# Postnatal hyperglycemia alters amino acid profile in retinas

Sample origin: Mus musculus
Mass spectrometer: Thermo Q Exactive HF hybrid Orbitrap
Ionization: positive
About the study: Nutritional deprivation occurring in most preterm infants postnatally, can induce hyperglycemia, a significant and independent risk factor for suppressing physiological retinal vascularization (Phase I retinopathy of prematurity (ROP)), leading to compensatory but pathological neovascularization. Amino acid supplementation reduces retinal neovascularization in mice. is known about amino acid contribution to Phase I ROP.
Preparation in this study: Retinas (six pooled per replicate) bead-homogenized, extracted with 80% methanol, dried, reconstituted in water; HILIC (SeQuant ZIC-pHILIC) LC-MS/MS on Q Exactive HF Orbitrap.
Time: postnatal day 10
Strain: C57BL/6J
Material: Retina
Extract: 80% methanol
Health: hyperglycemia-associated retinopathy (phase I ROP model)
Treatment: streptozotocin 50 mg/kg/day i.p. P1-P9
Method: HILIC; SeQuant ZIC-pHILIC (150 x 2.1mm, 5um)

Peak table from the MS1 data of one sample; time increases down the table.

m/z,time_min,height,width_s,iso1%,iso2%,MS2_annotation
447.068,13.21,9.5e5,13,9,2,
948.465,13.28,5.8e5,28,-,-,
948.215,13.31,4.8e5,29,22,-,
584.089,13.43,1.1e6,14,15,4,
405.009,13.43,5.5e5,14,8,3,
198.097,13.45,8.6e5,15,5,-,
268.102,13.45,7.1e5,13,8,-,
422.036,13.45,6.3e5,16,9,3,
171.113,13.45,5.4e5,135,-,-,
203.052,13.48,1.6e6,19,5,-,
223.075,13.48,1.5e6,15,5,3,
244.079,13.48,4.5e5,19,9,-,
191.066,13.57,4.5e5,14,5,-,
364.065,13.61,3.8e6,15,10,1,
386.047,13.63,4.7e5,14,8,-,
291.130,13.68,2.0e6,14,9,1,C10H19N4O6+
305.098,13.87,1.4e7,14,12,1,
327.080,13.87,4.6e6,14,11,1,
350.155,13.87,3.5e6,14,12,1,
148.060,13.87,2.2e6,14,4,1,
631.171,13.87,1.9e6,11,21,5,C22H32N4NaO16+
277.103,13.89,9.4e6,14,11,1,.gamma.-Glutamyl-L-glutamic Acid; C10H16N2O7 [M+H]+
427.095,13.94,8.1e5,14,12,7,
142.948,14.12,5.0e5,27,-,-,
74.097,14.21,4.7e6,30,4,-,
104.089,14.21,7.9e5,8,-,-,
709.792,14.24,4.8e5,20,-,-,
104.088,14.27,1.6e6,6,-,-,
709.935,14.27,5.4e5,33,-,-,
104.088,14.32,1.1e6,7,-,-,
710.078,14.32,5.3e5,30,-,-,
104.126,14.34,3.3e6,10,-,-,
104.088,14.36,3.2e6,5,-,-,
242.642,14.36,2.1e6,20,21,-,
104.127,14.41,3.2e6,5,-,-,
104.088,14.43,4.3e6,4,6,-,
105.110,14.48,2.1e7,25,2,-,
104.107,14.50,3.6e8,25,0,-,
635.141,14.50,7.7e5,12,26,8,
613.159,14.53,6.9e6,13,20,6,
307.083,14.53,3.7e6,14,21,-,
104.127,14.55,4.3e6,8,6,-,
104.049,14.60,5.4e5,11,-,-,
104.088,14.62,3.5e6,22,6,-,
104.127,14.62,3.2e6,9,-,-,
263.087,14.62,4.9e5,12,12,-,
104.089,14.71,1.1e6,9,-,-,
126.103,14.73,7.2e5,29,-,-,
444.031,14.75,5.4e5,21,11,3,
104.127,14.86,4.8e5,8,-,-,
104.089,14.86,4.4e5,6,-,-,
131.118,14.92,8.1e5,21,-,-,
142.938,14.99,4.5e5,25,-,-,
205.155,15.06,4.5e5,18,8,-,
215.016,15.10,1.8e6,19,5,1,
104.071,15.29,6.8e5,254,-,-,
156.077,15.31,1.3e6,83,5,-,histidine; C6H9N3O2 [M+H]+
175.144,16.02,4.1e6,19,8,-,
203.150,16.19,9.5e6,24,9,-,
86.097,16.69,2.6e6,35,5,-,
128.954,16.72,6.3e5,86,-,-,
298.187,16.74,6.0e5,20,12,-,
383.129,16.98,2.2e6,13,12,2,
322.076,17.00,2.6e7,14,13,2,C11H16NO10+
344.058,17.00,1.1e7,18,12,2,C11H15NNaO10+
189.160,17.00,7.3e6,21,8,1,Nepsilon;nepsilon;nepsilon-trimethyllysine; C9H20N2O2 [M+H]+
665.128,17.00,6.0e6,12,21,6,
212.095,17.00,5.6e6,25,-,-,
367.134,17.00,4.2e6,14,13,2,
304.066,17.00,1.3e6,14,10,2,C11H14NO9+
360.032,17.00,6.0e5,18,10,6,
660.173,17.00,5.6e5,11,23,5,
339.103,17.00,5.4e5,12,10,-,
100.113,17.18,3.4e6,44,6,-,C6H14N+
133.097,17.57,4.5e6,29,5,-,
116.071,17.57,2.5e6,29,4,-,
115.087,17.57,5.8e5,28,4,-,
189.134,17.98,8.5e5,24,6,-,
161.128,18.08,2.5e6,24,6,-,N-Methyllysine; C7H16N2O2 [M+H]+
137.071,18.29,2.3e6,28,6,-,1-Methylnicotinamide; C7H9N2O [M]+
246.181,18.38,1.4e7,23,12,-,
123.594,18.38,9.9e5,22,-,-,
128.954,18.43,8.8e5,107,-,-,
84.081,19.03,1.9e6,8,-,-,
191.076,19.12,8.6e5,15,-,-,
147.113,19.20,3.7e7,23,7,-,
130.086,19.20,8.9e6,23,6,-,
169.095,19.20,2.6e6,27,5,-,
191.076,19.20,9.1e5,17,5,-,
191.102,19.20,8.9e5,21,6,-,
358.200,19.20,7.1e5,26,14,5,
137.103,19.20,5.3e5,23,-,-,
155.127,19.23,3.1e6,24,-,-,
84.081,19.23,3.1e6,21,5,-,
175.119,20.16,4.6e7,31,7,-,
176.116,20.16,6.3e5,31,5,-,
197.101,20.18,7.6e5,22,5,-,
185.127,20.20,1.0e7,31,0,-,
139.018,20.40,1.2e6,547,-,-,
189.134,20.65,2.1e6,25,6,-,Homoarginine; C7H16N4O2 [M+H]+
128.927,24.46,5.2e5,5,-,-,
128.980,24.51,4.6e5,8,-,-,
234.917,24.53,6.6e6,21,2,1,
296.918,24.53,2.7e6,21,3,2,
274.910,24.53,2.6e6,21,2,2,
318.900,24.53,1.6e6,21,3,2,
380.900,24.53,1.3e6,18,-,-,
274.936,24.53,1.3e6,23,-,-,
105.043,24.53,9.7e5,29,3,-,
212.935,24.53,9.1e5,18,-,-,
208.938,24.53,6.9e5,21,-,-,
402.882,24.53,4.9e5,21,-,-,
128.953,24.55,5.2e7,25,1,1,
168.946,24.55,1.1e7,23,-,-,
106.972,24.55,2.1e6,29,1,1,
340.882,24.55,9.0e5,21,3,2,
358.918,24.57,1.1e6,21,5,2,
526.883,24.60,8.1e5,21,7,4,
128.980,24.60,5.7e5,10,-,-,
184.920,24.92,5.3e5,14,-,-,
144.927,24.95,2.6e6,17,1,7,
78.956,25.04,1.4e6,36,-,-,
162.899,25.16,4.6e5,42,-,-,
160.901,25.28,3.4e6,45,-,-,
216.867,25.33,4.8e5,39,-,-,
180.871,25.39,5.6e5,23,-,-,
250.051,25.42,1.1e6,47,6,5,
438.788,25.42,9.6e5,20,5,34,
476.744,25.42,5.6e5,20,6,39,
176.875,25.44,3.6e7,24,1,23,
94.930,25.44,2.9e7,29,-,-,
96.928,25.44,4.7e6,28,-,-,
276.831,25.44,2.6e6,21,2,26,
338.831,25.44,2.1e6,21,3,25,
138.919,25.44,2.0e6,28,1,-,
232.841,25.44,2.0e6,21,-,-,
314.787,25.44,1.6e6,20,2,34,
376.787,25.44,1.6e6,19,4,32,
79.990,25.44,1.0e6,28,-,-,
238.875,25.44,5.1e5,24,-,-,
538.744,25.44,5.0e5,20,6,37,
234.839,25.44,4.9e5,21,-,-,
144.927,26.15,8.7e5,40,-,-,
